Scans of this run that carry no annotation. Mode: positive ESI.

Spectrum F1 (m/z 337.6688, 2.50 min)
m/z 70.030: 26 / 72.046: 16 / 130.024: 31 / 136.050: 21 / 143.093: 72 / 147.052: 58 / 227.086: 23 / 233.112: 48 / 244.114: 100 / 261.109: 14

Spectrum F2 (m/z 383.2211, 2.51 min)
m/z 70.030: 17 / 86.064: 6 / 116.042: 8 / 127.060: 100 / 128.063: 8 / 155.058: 100 / 156.060: 10 / 215.121: 24 / 240.155: 6 / 272.147: 5

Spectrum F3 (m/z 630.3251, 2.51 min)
m/z 147.052: 18 / 197.109: 20 / 217.101: 31 / 244.114: 100 / 245.116: 16 / 312.181: 23 / 318.155: 16 / 411.254: 25 / 627.371: 19 / 630.325: 25

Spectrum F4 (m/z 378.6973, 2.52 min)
m/z 70.030: 22 / 84.048: 27 / 110.042: 68 / 129.076: 79 / 155.058: 21 / 166.039: 39 / 234.107: 21 / 251.135: 41 / 263.125: 100 / 264.128: 18

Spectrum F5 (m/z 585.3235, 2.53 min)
m/z 148.036: 17 / 169.111: 21 / 197.109: 32 / 198.105: 24 / 226.102: 100 / 325.177: 27 / 339.193: 29 / 486.252: 55 / 487.255: 17 / 585.323: 46

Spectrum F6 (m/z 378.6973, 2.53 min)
m/z 70.030: 24 / 84.048: 28 / 110.042: 75 / 120.053: 21 / 129.076: 83 / 166.039: 39 / 223.138: 18 / 234.107: 22 / 251.135: 39 / 263.124: 100

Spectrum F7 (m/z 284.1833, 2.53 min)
m/z 70.030: 34 / 84.048: 15 / 86.064: 29 / 129.076: 29 / 130.060: 29 / 147.088: 51 / 183.129: 45 / 211.126: 13 / 226.138: 15 / 244.150: 100

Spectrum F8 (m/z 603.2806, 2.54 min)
m/z 147.052: 55 / 171.055: 24 / 183.129: 100 / 211.126: 48 / 219.062: 28 / 247.059: 25 / 260.146: 28 / 344.118: 20 / 357.204: 75 / 358.207: 16

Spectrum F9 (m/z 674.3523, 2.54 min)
m/z 70.030: 16 / 127.060: 21 / 129.076: 17 / 155.058: 27 / 171.055: 21 / 189.067: 18 / 233.112: 22 / 244.114: 100 / 245.098: 51 / 504.242: 16

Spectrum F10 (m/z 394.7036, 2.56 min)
m/z 84.012: 41 / 86.064: 71 / 102.025: 53 / 132.076: 79 / 197.109: 47 / 241.114: 99 / 243.118: 56 / 269.111: 52 / 286.139: 100 / 371.232: 99

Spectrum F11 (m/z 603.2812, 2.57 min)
m/z 136.050: 53 / 169.111: 69 / 183.129: 98 / 197.109: 66 / 227.086: 84 / 233.112: 75 / 261.109: 100 / 326.161: 99 / 357.204: 75 / 489.231: 87

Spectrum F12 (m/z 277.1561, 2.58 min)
m/z 70.030: 64 / 86.064: 36 / 130.024: 49 / 136.050: 52 / 147.052: 32 / 169.112: 48 / 183.129: 83 / 211.126: 100 / 227.086: 25 / 244.113: 35

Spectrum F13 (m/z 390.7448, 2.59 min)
m/z 70.030: 23 / 84.048: 26 / 129.076: 22 / 130.023: 23 / 147.052: 56 / 181.113: 18 / 183.129: 25 / 227.086: 21 / 244.114: 100 / 341.245: 23

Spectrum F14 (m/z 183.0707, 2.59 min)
m/z 115.026: 30 / 116.029: 2 / 140.024: 1 / 141.032: 1 / 142.040: 8 / 156.057: 2 / 167.040: 1 / 168.046: 10 / 181.055: 1 / 183.071: 100

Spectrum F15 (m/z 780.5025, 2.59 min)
m/z 129.076: 13 / 155.058: 18 / 244.114: 100 / 245.117: 14 / 440.245: 29 / 511.249: 17 / 537.374: 36 / 568.271: 12 / 778.411: 54 / 780.501: 98

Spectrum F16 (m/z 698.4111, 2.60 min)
m/z 183.129: 40 / 211.126: 51 / 217.101: 64 / 268.152: 23 / 294.169: 21 / 312.181: 100 / 313.184: 19 / 318.155: 44 / 482.294: 26 / 528.301: 52

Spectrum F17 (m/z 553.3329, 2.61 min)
m/z 70.030: 8 / 129.076: 7 / 147.052: 23 / 155.059: 6 / 183.129: 20 / 211.126: 26 / 227.086: 7 / 244.114: 100 / 245.117: 15 / 553.333: 8

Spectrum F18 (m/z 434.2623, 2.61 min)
m/z 129.076: 17 / 130.024: 12 / 147.052: 40 / 216.116: 15 / 227.086: 13 / 244.114: 100 / 245.116: 13 / 315.192: 12 / 369.242: 11 / 428.280: 15

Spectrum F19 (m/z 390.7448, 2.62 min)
m/z 70.030: 48 / 84.048: 35 / 86.064: 34 / 129.076: 51 / 132.039: 38 / 147.052: 64 / 183.129: 41 / 211.126: 43 / 229.138: 34 / 244.113: 100

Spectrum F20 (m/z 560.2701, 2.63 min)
m/z 70.030: 8 / 120.053: 13 / 141.077: 25 / 169.075: 39 / 217.116: 8 / 245.098: 100 / 246.101: 14 / 316.154: 8 / 392.174: 10 / 560.270: 10

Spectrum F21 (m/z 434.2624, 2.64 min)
m/z 70.030: 15 / 129.076: 41 / 130.024: 14 / 147.052: 40 / 216.117: 15 / 227.086: 13 / 244.114: 100 / 245.116: 15 / 247.095: 14 / 302.138: 14

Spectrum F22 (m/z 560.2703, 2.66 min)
m/z 70.030: 11 / 120.053: 16 / 141.077: 27 / 169.075: 40 / 217.116: 8 / 245.098: 100 / 246.101: 14 / 316.155: 7 / 392.175: 9 / 560.270: 8

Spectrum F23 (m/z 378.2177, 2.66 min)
m/z 70.030: 26 / 120.053: 100 / 129.076: 21 / 147.088: 23 / 155.058: 66 / 183.129: 36 / 244.150: 98 / 252.119: 19 / 304.680: 21 / 337.213: 38

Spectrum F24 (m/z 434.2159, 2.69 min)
m/z 70.030: 22 / 110.042: 49 / 120.053: 16 / 129.076: 51 / 176.097: 13 / 226.102: 11 / 251.135: 13 / 263.125: 100 / 264.128: 20 / 434.216: 16

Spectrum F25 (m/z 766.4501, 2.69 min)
m/z 129.076: 39 / 169.112: 18 / 197.109: 21 / 268.152: 15 / 399.254: 33 / 465.242: 9 / 564.313: 23 / 635.352: 15 / 764.434: 23 / 766.449: 100

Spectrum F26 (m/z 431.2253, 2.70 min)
m/z 70.030: 42 / 84.048: 29 / 110.042: 100 / 120.053: 29 / 129.076: 92 / 141.077: 24 / 169.074: 22 / 176.097: 34 / 226.102: 21 / 263.124: 84

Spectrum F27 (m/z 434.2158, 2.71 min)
m/z 70.030: 20 / 110.042: 40 / 120.053: 14 / 129.076: 45 / 166.039: 11 / 251.135: 14 / 263.125: 100 / 264.128: 18 / 355.153: 11 / 434.216: 14

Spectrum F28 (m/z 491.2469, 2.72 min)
m/z 70.030: 22 / 136.050: 8 / 166.064: 10 / 169.112: 7 / 183.128: 18 / 201.105: 18 / 211.126: 16 / 233.112: 8 / 263.125: 100 / 264.128: 18

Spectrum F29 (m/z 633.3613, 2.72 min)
m/z 130.024: 13 / 136.050: 21 / 147.052: 63 / 169.112: 12 / 183.129: 100 / 211.126: 59 / 249.144: 22 / 260.146: 31 / 357.204: 100 / 358.208: 21

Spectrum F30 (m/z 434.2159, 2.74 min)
m/z 70.030: 29 / 110.042: 46 / 120.053: 25 / 129.076: 52 / 141.077: 24 / 169.075: 30 / 244.114: 16 / 263.125: 100 / 264.128: 20 / 434.220: 15

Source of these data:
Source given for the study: Skin microbe isolates
MS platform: impact HD
Medium: TSB
Extract: SPE HLB, 100% MeOH elution
Setting: human skin isolate
Material: culture extract of skin isolate
Project: Human Skin Microbiome Isolates
MassIVE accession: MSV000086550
